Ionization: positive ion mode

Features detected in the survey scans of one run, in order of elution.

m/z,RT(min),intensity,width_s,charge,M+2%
201.013,9.05,1.4e1,4,-,-
130.014,9.05,9.1e0,6,-,-
139.991,9.06,2.6e1,12,-,-
128.031,9.06,4.1e0,5,-,-
182.987,9.07,1.9e1,4,-,-
143.963,9.07,1.8e1,9,-,-
156.977,9.07,1.6e1,5,-,-
281.105,9.07,1.3e1,4,-,-
243.887,9.07,8.1e0,7,-,-
102.093,9.07,6.1e0,3,-,-
355.175,9.07,3.0e0,3,-,-
154.992,9.07,2.9e1,11,-,-
111.520,9.07,1.8e1,10,-,-
377.156,9.07,2.0e0,4,-,-
153.982,9.08,7.5e0,5,-,-
102.508,9.08,4.1e0,3,-,-
487.098,9.10,1.3e1,3,-,-
114.966,9.11,6.1e0,4,-,-
144.982,9.11,5.3e0,4,-,-
248.009,9.11,4.1e0,5,-,-
100.512,9.12,2.4e1,6,-,-
184.983,9.12,2.0e1,4,-,-
156.972,9.12,1.9e1,5,-,-
323.050,9.12,8.1e0,4,-,-
492.231,9.12,2.0e0,4,-,-
115.967,9.12,2.3e1,6,-,-
366.029,9.12,9.2e0,5,-,-
140.961,9.12,7.1e0,3,-,-
101.070,9.12,6.8e0,5,-,-
102.013,9.13,8.7e0,8,-,-
223.992,9.14,5.1e0,5,-,-
195.916,9.14,3.0e0,3,-,-
430.218,9.14,3.0e0,4,-,-
201.011,9.15,1.3e1,8,-,-
114.971,9.15,1.2e1,3,-,-
102.089,9.15,4.2e0,4,-,-
386.185,9.15,4.1e0,5,-,-
112.084,9.15,3.0e0,4,-,-
112.962,9.17,1.9e1,4,-,-
115.963,9.17,1.7e1,6,-,-
145.930,9.17,1.6e1,3,-,-
149.954,9.17,9.1e0,7,-,-
223.056,9.18,3.0e0,3,-,-
242.886,9.18,7.1e0,4,-,-
119.052,9.18,6.1e0,5,-,-
244.010,9.18,3.0e0,5,-,-
117.933,9.20,1.1e1,3,-,-
111.985,9.23,2.4e1,14,-,-
404.200,9.23,1.1e1,4,-,-
142.965,9.23,9.3e0,5,-,-
187.956,9.23,5.8e0,4,-,-
100.509,9.23,2.9e1,6,-,-
486.098,9.23,1.7e1,3,-,-
258.902,9.23,1.3e1,4,-,-
130.008,9.23,8.1e0,4,-,-
304.890,9.23,6.4e0,4,-,-
176.965,9.23,5.1e0,6,-,-
143.961,9.24,2.1e1,10,-,-
425.131,9.24,9.1e0,3,-,-
241.891,9.25,2.9e1,5,-,-
488.285,9.25,9.1e0,3,-,-
111.983,9.26,2.9e1,17,-,-
121.067,9.27,2.0e1,5,-,-
167.983,9.27,5.1e0,4,-,-
453.787,9.27,3.0e0,3,-,-
110.019,9.28,3.5e1,56,-,-
153.986,9.28,1.3e1,5,-,-
112.518,9.28,9.1e0,5,-,-
139.019,9.28,4.8e0,5,-,-
303.894,9.29,1.6e1,4,-,-
145.929,9.29,1.5e1,6,-,-
102.013,9.29,1.0e1,3,-,-
127.972,9.29,4.1e0,4,-,-
109.019,9.29,3.0e0,4,-,-
149.954,9.29,7.1e0,4,-,-
195.978,9.30,3.0e0,2,-,-
165.982,9.31,8.1e0,8,-,-
100.512,9.32,2.8e1,4,-,-
201.012,9.32,1.2e1,2,-,-
114.019,9.32,2.0e0,5,-,-
184.982,9.34,2.1e1,6,-,-
101.005,9.34,4.1e0,6,-,-
274.861,9.34,7.1e0,5,-,-
155.988,9.34,5.1e0,4,-,-
254.915,9.35,5.1e0,5,-,-
115.967,9.36,2.5e1,4,-,-
102.018,9.36,8.1e0,4,-,-
243.890,9.37,9.1e0,5,-,-
143.965,9.38,1.6e1,7,-,-
137.995,9.38,6.1e0,4,-,-
241.885,9.39,2.5e1,8,-,-
149.960,9.39,1.0e1,7,-,-
101.068,9.39,9.1e0,3,-,-
127.968,9.39,5.1e0,4,-,-
140.998,9.43,1.4e1,4,-,-
114.973,9.43,1.1e1,8,-,-
245.870,9.43,4.1e0,6,-,-
117.961,9.44,1.2e1,4,-,-
113.021,9.44,1.0e1,4,-,-
165.982,9.44,1.0e1,3,-,-
114.079,9.44,3.0e0,5,-,-
155.972,9.45,4.1e0,4,-,-
112.966,9.45,1.9e1,5,-,-
130.012,9.45,9.1e0,4,-,-
137.986,9.45,7.9e0,4,-,-
109.526,9.45,3.0e0,6,-,-
112.520,9.46,1.4e1,16,-,-
184.988,9.47,2.3e1,9,-,-
182.988,9.47,2.3e1,4,-,-
115.964,9.47,1.9e1,8,-,-
303.894,9.48,1.3e1,6,-,-
156.974,9.49,1.9e1,4,-,-
159.971,9.49,1.4e1,4,-,-
171.999,9.49,1.4e1,8,-,-
159.964,9.50,1.7e1,9,-,-
117.937,9.50,1.0e1,3,-,-
253.903,9.50,5.1e0,5,-,-
111.984,9.51,3.7e1,5,-,-
101.071,9.51,1.1e1,3,-,-
182.984,9.52,2.4e1,5,-,-
112.958,9.52,1.3e1,5,-,-
185.996,9.52,5.9e0,6,-,-
122.963,9.52,3.0e0,3,-,-
139.020,9.54,4.1e0,7,-,-
110.524,9.55,5.1e0,10,-,-
154.986,9.56,2.0e1,5,-,-
165.988,9.56,1.4e1,5,-,-
101.508,9.56,5.1e0,4,-,-
101.016,9.56,3.0e0,6,-,-
115.964,9.57,1.9e1,4,-,-
160.967,9.57,3.0e0,5,-,-
257.913,9.57,3.0e0,3,-,-
153.009,9.58,8.4e0,3,-,-
131.961,9.58,6.1e0,5,-,-
204.960,9.58,3.0e0,3,-,-
293.210,9.58,3.0e0,6,-,-
130.009,9.59,8.4e0,11,-,-
304.894,9.59,5.1e0,5,-,-
144.983,9.60,9.1e0,6,-,-
153.989,9.60,8.5e0,6,-,-
169.979,9.61,2.1e1,16,-,-
145.956,9.61,8.8e0,7,-,-
102.034,9.61,6.1e0,4,-,-
111.523,9.62,2.0e1,4,-,-
112.518,9.62,1.4e1,7,-,-
102.098,9.62,9.1e0,5,-,-
110.520,9.62,5.1e0,5,-,-
258.886,9.63,1.7e1,4,-,-
187.960,9.63,8.1e0,4,-,-
155.971,9.63,4.1e0,3,-,-
113.013,9.65,1.3e1,3,-,-
140.999,9.65,1.2e1,7,-,-
101.066,9.65,5.1e0,5,-,-
102.092,9.66,7.1e0,7,-,-
223.996,9.67,7.9e0,7,-,-
113.018,9.67,1.1e1,4,-,-
182.985,9.68,1.6e1,3,-,-
127.965,9.68,4.1e0,6,-,-
241.891,9.69,3.0e1,4,-,-
154.993,9.70,2.6e1,4,-,-
171.995,9.70,1.3e1,4,-,-
144.985,9.70,8.1e0,5,-,-
111.521,9.72,2.4e1,15,-,-
100.015,9.72,8.1e0,4,-,-
142.966,9.72,6.1e0,5,-,-
213.884,9.73,3.0e0,5,-,-
254.920,9.74,5.1e0,3,-,-
110.522,9.75,8.1e0,3,-,-
129.946,9.75,3.0e0,7,-,-
139.990,9.76,2.8e1,33,-,-
113.517,9.76,3.0e0,5,-,-
111.988,9.77,2.6e1,4,-,-
101.506,9.77,5.1e0,4,-,-
182.987,9.78,2.5e1,4,-,-
101.966,9.78,4.1e0,3,-,-
270.879,9.78,3.0e0,3,-,-
159.965,9.79,1.9e1,6,-,-
100.012,9.79,9.1e0,11,-,-
223.986,9.79,4.1e0,3,-,-
111.984,9.81,2.8e1,9,-,-
112.518,9.81,1.7e1,8,-,-
101.006,9.81,6.1e0,5,-,-
171.994,9.82,1.2e1,9,-,-
114.015,9.82,7.1e0,5,-,-
102.040,9.82,4.6e0,3,-,-
158.005,9.83,1.6e1,4,-,-
141.002,9.83,1.4e1,6,-,-
253.911,9.83,3.0e0,5,-,-
275.210,9.83,3.0e0,4,-,-
185.984,9.84,6.1e0,7,-,-
258.893,9.86,1.8e1,7,-,-
130.013,9.86,6.1e0,5,-,-
115.968,9.87,2.3e1,12,-,-
241.882,9.87,2.1e1,4,-,-
112.960,9.88,1.4e1,4,-,-
146.979,9.88,4.1e0,7,-,-
182.983,9.89,2.7e1,4,-,-
144.982,9.89,1.2e1,2,-,-
117.966,9.89,9.3e0,3,-,-
100.957,9.89,4.1e0,9,-,-
303.884,9.90,1.4e1,4,-,-
153.009,9.90,3.0e0,4,-,-
154.989,9.91,2.5e1,3,-,-
254.920,9.91,4.1e0,4,-,-
417.221,9.92,5.1e0,5,-,-
111.520,9.93,2.7e1,5,-,-
139.011,9.93,3.0e0,4,-,-
241.889,9.94,2.8e1,12,-,-
176.966,9.94,6.1e0,5,-,-
275.890,9.94,6.1e0,4,-,-
160.975,9.94,5.8e0,5,-,-
239.898,9.94,3.5e0,4,-,-
113.019,9.95,1.5e1,7,-,-
156.988,9.95,1.4e1,4,-,-
415.215,9.96,2.3e1,7,-,-
303.888,9.96,1.8e1,4,-,-
117.934,9.96,7.1e0,4,-,-
140.995,9.97,1.3e1,5,-,-
145.925,9.97,8.5e0,4,-,-
101.510,9.97,8.3e0,7,-,-
102.131,9.97,3.0e0,4,-,-
112.583,9.97,2.0e0,4,-,-
169.980,9.98,2.5e1,6,-,-
109.022,9.98,3.0e0,4,-,-
102.036,9.99,8.2e0,8,-,-
109.523,9.99,5.1e0,3,-,-
144.981,10.00,7.1e0,3,-,-
112.117,10.00,3.0e0,4,-,-
154.992,10.00,2.3e1,3,-,-
178.997,10.00,3.0e0,4,-,-
114.972,10.02,1.2e1,5,-,-
142.990,10.03,6.1e0,5,-,-
149.960,10.03,6.1e0,4,-,-
258.891,10.05,1.6e1,6,-,-
184.983,10.05,2.4e1,7,-,-
1032.510,10.05,2.0e0,4,-,-
137.960,10.06,6.1e0,6,-,-
124.960,10.06,4.1e0,3,-,-
139.021,10.06,3.8e0,3,-,-
143.044,10.06,3.0e0,5,-,-
110.520,10.07,7.1e0,9,-,-
102.124,10.07,5.1e0,6,-,-
253.902,10.07,5.1e0,7,-,-
196.000,10.07,4.1e0,5,-,-
100.509,10.09,3.2e1,64,-,-
113.014,10.09,1.3e1,9,-,-
145.926,10.09,1.0e1,4,-,-
103.959,10.09,3.0e0,4,-,-
416.230,10.11,6.1e0,5,-,-
111.524,10.12,2.8e1,3,-,-
158.004,10.12,1.3e1,4,-,-
282.931,10.12,6.1e0,6,-,-
131.972,10.12,5.1e0,4,-,-
117.934,10.14,5.2e0,5,-,-
130.004,10.14,5.1e0,3,-,-
571.240,10.15,6.1e0,4,-,-
112.518,10.16,1.7e1,10,-,-
112.965,10.16,1.7e1,5,-,-
367.161,10.16,1.4e1,4,-,-
113.014,10.16,1.3e1,5,-,-
102.130,10.16,4.6e0,5,-,-
153.989,10.17,1.3e1,4,-,-
101.011,10.17,5.1e0,4,-,-
154.991,10.18,2.5e1,11,-,-
187.945,10.18,5.5e0,3,-,-
115.965,10.19,2.2e1,9,-,-
159.966,10.19,1.2e1,4,-,-
100.951,10.19,3.0e0,5,-,-
112.521,10.20,1.8e1,4,-,-
109.018,10.20,5.1e0,6,-,-
353.277,10.21,3.3e1,3,-,-
165.989,10.21,8.1e0,4,-,-
114.964,10.21,7.1e0,6,-,-
241.889,10.22,2.7e1,11,-,-
101.069,10.22,8.1e0,4,-,-
313.916,10.22,5.1e0,5,-,-
460.257,10.22,4.1e0,5,-,-
700.327,10.23,4.1e0,6,-,-
169.986,10.25,1.5e1,5,-,-
101.007,10.25,5.1e0,5,-,-
127.961,10.25,4.1e0,6,-,-
111.784,10.25,3.0e0,3,-,-
415.209,10.26,1.7e1,3,-,-
126.973,10.26,4.1e0,9,-,-
153.005,10.26,3.0e0,4,-,-
694.395,10.27,8.6e0,7,-,-
163.996,10.27,7.1e0,7,-,-
376.308,10.28,1.3e1,4,-,-
100.014,10.28,1.1e1,23,-,-
420.805,10.28,3.0e0,4,-,-
112.517,10.29,1.6e1,7,-,-
201.008,10.29,1.5e1,5,-,-
498.315,10.29,6.1e0,4,-,-
110.521,10.29,5.1e0,4,-,-
127.961,10.29,4.1e0,6,-,-
476.278,10.30,2.8e1,6,-,-
130.009,10.30,8.1e0,5,-,-
101.011,10.30,5.1e0,4,-,-
215.886,10.31,3.0e0,5,-,-
143.961,10.32,2.7e1,5,-,-
184.985,10.33,2.5e1,5,-,-
111.983,10.34,2.4e1,15,-,-
249.055,10.34,3.0e0,4,-,-
129.953,10.34,3.0e0,6,-,-
182.980,10.35,2.8e1,3,-,-
113.017,10.35,1.5e1,10,-,-
367.153,10.35,1.2e1,5,-,-
199.993,10.35,9.1e0,6,-,-
101.512,10.35,5.1e0,4,-,-
660.370,10.35,4.1e0,3,-,-
240.105,10.35,3.0e0,4,-,-
137.959,10.36,5.1e0,4,-,-
167.987,10.36,4.6e0,4,-,-
241.892,10.37,2.5e1,4,-,-
169.978,10.37,1.9e1,3,-,-
115.966,10.38,1.9e1,4,-,-
124.954,10.38,5.1e0,8,-,-
236.942,10.38,9.3e0,3,-,-
102.010,10.38,4.1e0,5,-,-
129.953,10.38,3.0e0,6,-,-
103.958,10.39,3.0e0,5,-,-
497.317,10.40,1.3e1,4,-,-
159.966,10.40,1.3e1,6,-,-
114.971,10.41,6.0e0,3,-,-
102.124,10.42,5.1e0,4,-,-
112.958,10.43,1.7e1,3,-,-
154.992,10.44,2.1e1,3,-,-
126.963,10.44,1.3e1,4,-,-
146.981,10.44,2.0e0,5,-,-
223.995,10.44,7.3e0,5,-,-
110.518,10.44,7.1e0,6,-,-
184.982,10.45,3.0e1,9,-,-
113.013,10.45,1.7e1,2,-,-
109.107,10.45,5.1e0,2,-,-
243.883,10.46,9.1e0,12,-,-
101.077,10.46,6.1e0,5,-,-
139.986,10.47,2.6e1,6,-,-
159.972,10.47,1.7e1,4,-,-
172.003,10.47,9.1e0,5,-,-
142.960,10.47,7.5e0,3,-,-
117.925,10.47,2.4e0,5,-,-
165.987,10.49,1.1e1,6,-,-
695.414,10.49,8.1e0,8,-,-
101.005,10.49,5.1e0,6,-,-
100.958,10.49,2.0e0,6,-,-
147.973,10.50,1.6e1,5,-,-
261.217,10.50,1.3e1,3,-,-
114.975,10.50,1.2e1,4,-,-
368.141,10.50,1.1e1,5,-,-
141.000,10.51,2.0e1,4,-,-
111.117,10.51,2.0e0,4,-,-
115.966,10.52,2.6e1,16,-,-
478.291,10.52,4.1e0,4,-,-
127.455,10.52,3.3e0,3,-,-
241.887,10.53,2.9e1,10,-,-
154.995,10.53,2.0e1,6,-,-
303.897,10.53,1.2e1,4,-,-
114.966,10.53,7.1e0,3,-,-
110.523,10.53,6.1e0,7,-,-
169.985,10.54,1.7e1,5,-,-
145.925,10.54,7.4e0,5,-,-
101.070,10.55,7.1e0,5,-,-
140.955,10.55,6.1e0,4,-,-
143.961,10.55,2.6e1,7,-,-
492.271,10.56,1.0e1,4,-,-
130.008,10.56,1.0e1,9,-,-
140.995,10.58,1.9e1,5,-,-
213.903,10.59,4.1e0,5,-,-
159.962,10.60,9.7e0,4,-,-
185.991,10.60,8.0e0,6,-,-
109.021,10.60,4.1e0,5,-,-
111.126,10.60,3.0e0,5,-,-
131.972,10.60,3.0e0,6,-,-
100.015,10.60,1.4e1,5,-,-
157.999,10.60,1.1e1,2,-,-
126.961,10.60,8.1e0,4,-,-
176.973,10.60,5.6e0,4,-,-
114.016,10.60,4.1e0,4,-,-
309.214,10.60,4.1e0,3,-,-
112.961,10.61,1.6e1,11,-,-
148.969,10.61,3.0e0,8,-,-
138.982,10.62,6.1e0,6,-,-
139.025,10.62,4.1e0,4,-,-
188.981,10.63,4.1e0,4,-,-
171.990,10.64,1.6e1,4,-,-
165.990,10.64,1.3e1,8,-,-
113.519,10.64,4.1e0,5,-,-
184.987,10.65,2.9e1,10,-,-
367.651,10.65,4.1e0,3,-,-
143.960,10.65,2.6e1,6,-,-
285.901,10.65,5.1e0,4,-,-
243.884,10.66,1.3e1,5,-,-
286.626,10.66,4.1e0,4,-,-
254.914,10.67,5.6e0,3,-,-
335.263,10.69,1.0e1,5,-,-
130.003,10.69,5.6e0,5,-,-
223.985,10.69,5.1e0,5,-,-
366.385,10.70,1.1e1,4,-,-
160.983,10.71,5.1e0,5,-,-
273.170,10.71,4.1e0,5,-,-
